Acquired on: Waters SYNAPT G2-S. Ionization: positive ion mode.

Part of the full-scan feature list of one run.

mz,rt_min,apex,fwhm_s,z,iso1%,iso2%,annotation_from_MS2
564.326,9.25,2.5e4,30,-,-,-,
718.426,9.25,2.2e4,16,1,36,12,
771.486,9.25,7.9e3,16,1,47,-,
734.457,9.25,5.0e3,21,-,-,-,
639.403,9.25,4.8e3,26,-,-,-,
756.436,9.25,4.1e3,13,-,-,-,
652.411,9.25,3.8e3,42,-,-,-,
762.451,9.25,3.6e3,51,-,-,-,
787.458,9.25,2.7e3,39,-,-,-,
620.389,9.33,1.5e5,14,1,32,-,C31H59NO9P+
624.383,9.33,3.4e4,16,-,-,-,
508.331,9.33,2.4e4,26,-,-,-,
690.430,9.33,2.3e4,14,-,-,-,
646.364,9.33,1.1e4,26,-,-,-,
660.382,9.33,6.9e3,30,-,-,-,
429.317,9.33,6.3e3,18,-,-,-,
730.424,9.33,6.0e3,26,-,-,-,
736.435,9.33,5.1e3,34,-,-,-,
786.450,9.33,2.5e3,42,-,-,-,
804.462,9.33,2.4e3,53,-,-,-,
764.519,9.40,1.3e5,46,1,44,17,
790.534,9.40,3.9e4,60,1,52,-,
632.389,9.40,3.3e4,18,1,33,13,
761.582,9.40,2.6e4,80,-,-,-,
744.439,9.40,2.5e4,23,-,-,-,
623.500,9.40,1.8e4,60,1,48,17,
766.423,9.40,1.5e4,30,-,-,-,
590.341,9.40,1.2e4,26,-,-,-,
674.399,9.40,1.0e4,34,-,-,-,
742.533,9.40,8.1e3,65,1,51,-,
688.414,9.40,6.1e3,21,-,-,-,
649.515,9.40,6.1e3,55,1,40,-,
623.371,9.40,4.5e3,44,-,-,-,
627.531,9.40,4.4e3,51,1,52,-,
794.560,9.40,4.1e3,47,1,44,-,
702.393,9.40,4.1e3,43,-,-,-,
788.463,9.40,3.7e3,30,-,-,-,
575.500,9.40,3.2e3,64,1,46,-,
735.567,9.40,3.2e3,46,-,-,-,
785.649,9.40,2.9e3,55,1,56,-,
782.566,9.48,1.0e6,51,1,46,-,
786.596,9.48,9.7e4,56,1,44,17,PC 36:2; C44H84NO8P [M+H]+
646.404,9.48,5.2e4,18,-,-,-,
716.446,9.48,3.6e4,23,-,-,-,
668.386,9.48,3.2e4,21,-,-,-,
768.549,9.48,2.7e4,72,1,48,-,
687.492,9.48,2.7e4,25,1,47,-,
787.665,9.48,2.5e4,56,1,46,14,
738.429,9.48,2.0e4,18,-,-,-,
786.500,9.48,1.8e4,46,1,48,38,
297.239,9.48,1.8e4,21,-,-,-,
285.221,9.48,1.5e4,25,-,-,-,
716.518,9.48,1.2e4,72,1,46,27,
744.549,9.48,1.1e4,64,-,-,-,
813.680,9.48,8.9e3,55,1,56,-,
648.419,9.48,7.1e3,38,-,-,-,
740.518,9.48,6.1e3,77,1,49,-,
604.358,9.48,5.9e3,14,-,-,-,
702.429,9.48,5.9e3,30,-,-,-,
665.510,9.48,5.7e3,21,-,-,-,
738.501,9.48,4.3e3,60,-,-,-,
770.456,9.48,3.3e3,21,-,-,-,
724.399,9.48,2.8e3,26,-,-,-,
842.471,9.48,2.5e3,25,-,-,-,
750.451,9.48,2.5e3,48,-,-,-,
758.453,9.48,2.4e3,47,-,-,-,
651.529,9.48,2.1e3,56,-,-,-,
524.369,9.54,5.1e6,17,-,-,-,LPC 18:0; C26H54NO7P [M+H]+
547.354,9.54,3.7e5,26,-,-,-,
506.358,9.54,1.0e5,26,-,-,-,
658.402,9.54,6.0e4,14,1,31,-,
104.107,9.54,3.4e4,26,-,-,-,
682.402,9.54,3.0e4,17,-,-,-,
660.418,9.54,2.8e4,21,1,31,-,
399.307,9.54,2.7e4,12,-,-,-,
443.332,9.54,2.5e4,12,1,28,-,
487.358,9.54,1.6e4,12,-,-,-,
355.281,9.54,1.5e4,16,-,-,-,
698.378,9.54,8.7e3,21,-,-,-,
618.372,9.54,8.0e3,25,-,-,-,
531.384,9.54,7.4e3,12,-,-,-,
459.305,9.54,6.3e3,21,-,-,-,
466.407,9.54,4.5e3,25,-,-,-,
510.434,9.54,3.3e3,25,-,-,-,
743.461,9.54,2.9e3,16,-,-,-,
814.521,9.54,2.4e3,51,-,-,-,
550.384,9.63,1.5e5,16,1,28,-,LPC 20:1; C28H56NO7P [M+H]+
482.322,9.63,9.5e4,16,1,25,-,
664.414,9.63,5.0e4,16,1,35,-,
678.431,9.63,4.2e4,25,1,40,-,
464.311,9.63,2.2e4,16,-,-,-,
700.412,9.63,2.0e4,12,-,-,-,
686.398,9.63,2.0e4,16,-,-,-,
341.265,9.63,1.9e4,16,-,-,-,
341.304,9.63,1.9e4,16,-,-,-,
504.303,9.63,1.7e4,12,-,-,-,
385.290,9.63,1.5e4,30,-,-,-,
694.404,9.63,1.4e4,12,-,-,-,
703.466,9.63,1.3e4,25,1,48,-,
784.471,9.63,9.5e3,16,1,62,-,
762.588,9.63,7.8e3,47,-,-,-,
806.457,9.63,7.6e3,16,-,-,-,
801.678,9.63,5.1e3,47,1,61,-,
689.556,9.63,4.5e3,16,-,-,-,
815.691,9.63,4.2e3,46,1,44,-,
802.479,9.63,3.9e3,25,-,-,-,
782.611,9.63,3.5e3,30,-,-,-,
790.480,9.63,2.5e3,35,-,-,-,
804.548,9.69,8.3e5,26,1,45,-,
808.580,9.69,2.4e5,56,1,45,14,
672.418,9.69,1.9e5,12,1,33,-,
650.436,9.69,1.2e5,16,-,-,-,
630.371,9.69,1.2e5,12,1,31,8,
708.418,9.69,3.0e4,17,1,38,28,
812.612,9.69,2.4e4,43,1,47,19,
686.435,9.69,2.2e4,17,1,34,-,
745.474,9.69,2.1e4,35,1,45,6,
820.582,9.69,1.8e4,35,1,54,14,
648.382,9.69,1.6e4,26,-,-,-,
684.417,9.69,1.5e4,25,-,-,-,
740.443,9.69,1.3e4,17,-,-,-,
809.646,9.69,9.7e3,33,1,31,-,
662.434,9.69,9.6e3,25,-,-,-,
718.460,9.69,7.4e3,25,-,-,-,
778.531,9.69,7.2e3,38,-,-,-,
757.551,9.69,7.0e3,51,-,-,-,
170.096,9.69,6.4e3,64,-,-,-,
745.553,9.69,5.2e3,51,1,43,-,
754.420,9.69,4.3e3,33,-,-,-,
621.482,9.69,3.7e3,33,-,-,-,
835.664,9.69,3.7e3,26,-,-,-,
828.495,9.69,3.7e3,30,-,-,-,
802.528,9.69,3.3e3,30,-,-,-,
826.481,9.69,3.1e3,33,-,-,-,
810.448,9.69,2.9e3,56,-,-,-,
830.503,9.69,2.4e3,43,-,-,-,
740.412,9.69,2.4e3,30,-,-,-,
599.500,9.69,2.3e3,81,-,-,-,
608.389,9.75,1.5e5,12,1,31,-,
622.405,9.75,3.5e4,12,-,-,-,
311.255,9.75,3.1e4,16,1,16,-,
726.428,9.75,2.1e4,12,-,-,-,
646.345,9.75,1.8e4,12,-,-,-,
698.434,9.75,1.6e4,21,1,40,-,
566.343,9.75,1.3e4,16,-,-,-,
812.513,9.75,6.4e3,47,1,44,-,
676.450,9.75,6.2e3,21,-,-,-,
844.493,9.75,4.9e3,51,1,38,-,
805.050,9.75,2.6e3,25,-,-,-,
820.522,9.83,1.2e5,30,1,45,-,
269.226,9.83,1.2e5,14,-,-,-,
830.563,9.83,1.2e5,26,1,48,19,
644.387,9.83,7.4e4,12,1,33,-,
846.539,9.83,4.4e4,26,1,47,20,
722.433,9.83,2.8e4,17,-,-,-,
834.595,9.83,2.7e4,30,1,49,16,
828.546,9.83,2.4e4,35,1,55,-,
580.357,9.83,2.4e4,17,-,-,-,
670.402,9.83,2.3e4,26,-,-,-,
824.553,9.83,1.9e4,26,1,50,24,
842.563,9.83,1.6e4,26,1,52,-,
712.413,9.83,1.6e4,16,-,-,-,
734.434,9.83,1.5e4,14,-,-,-,
602.340,9.83,1.3e4,12,-,-,-,
844.525,9.83,1.1e4,38,1,45,-,
658.401,9.83,9.7e3,17,-,-,-,
510.390,9.83,9.5e3,17,-,-,-,
840.583,9.83,6.5e3,17,-,-,-,
834.485,9.83,6.0e3,21,-,-,-,
761.447,9.83,4.7e3,35,-,-,-,
818.601,9.83,4.7e3,26,1,52,-,
175.148,9.83,4.6e3,24,-,-,-,
836.495,9.83,4.0e3,17,-,-,-,
119.086,9.83,3.5e3,21,-,-,-,
161.133,9.83,3.5e3,26,-,-,-,
159.117,9.83,3.5e3,25,-,-,-,
173.133,9.83,3.4e3,26,-,-,-,
736.447,9.83,3.3e3,30,-,-,-,
688.452,9.83,3.3e3,17,-,-,-,
749.506,9.83,2.5e3,47,-,-,-,
806.561,9.89,2.8e5,17,1,38,-,
369.350,9.89,9.7e4,14,1,26,-,C27H45+
822.536,9.89,5.0e4,22,-,-,-,
560.366,9.89,3.2e4,14,1,29,-,
656.386,9.89,2.6e4,14,-,-,-,
538.384,9.89,2.3e4,17,-,-,-,
756.547,9.89,1.7e4,51,-,-,-,
770.505,9.89,1.7e4,12,-,-,-,
700.450,9.89,9.0e3,17,1,47,-,
814.568,9.89,8.7e3,14,-,-,-,
838.516,9.89,8.6e3,34,-,-,-,
672.382,9.89,7.8e3,17,-,-,-,
747.487,9.89,7.2e3,21,-,-,-,
712.449,9.89,5.9e3,17,-,-,-,
842.511,9.89,4.9e3,34,-,-,-,
810.487,9.89,4.2e3,38,-,-,-,
816.538,9.89,3.7e3,29,-,-,-,
792.588,9.89,3.6e3,21,1,74,-,
696.417,9.89,3.5e3,42,-,-,-,
818.559,9.89,3.3e3,24,-,-,-,
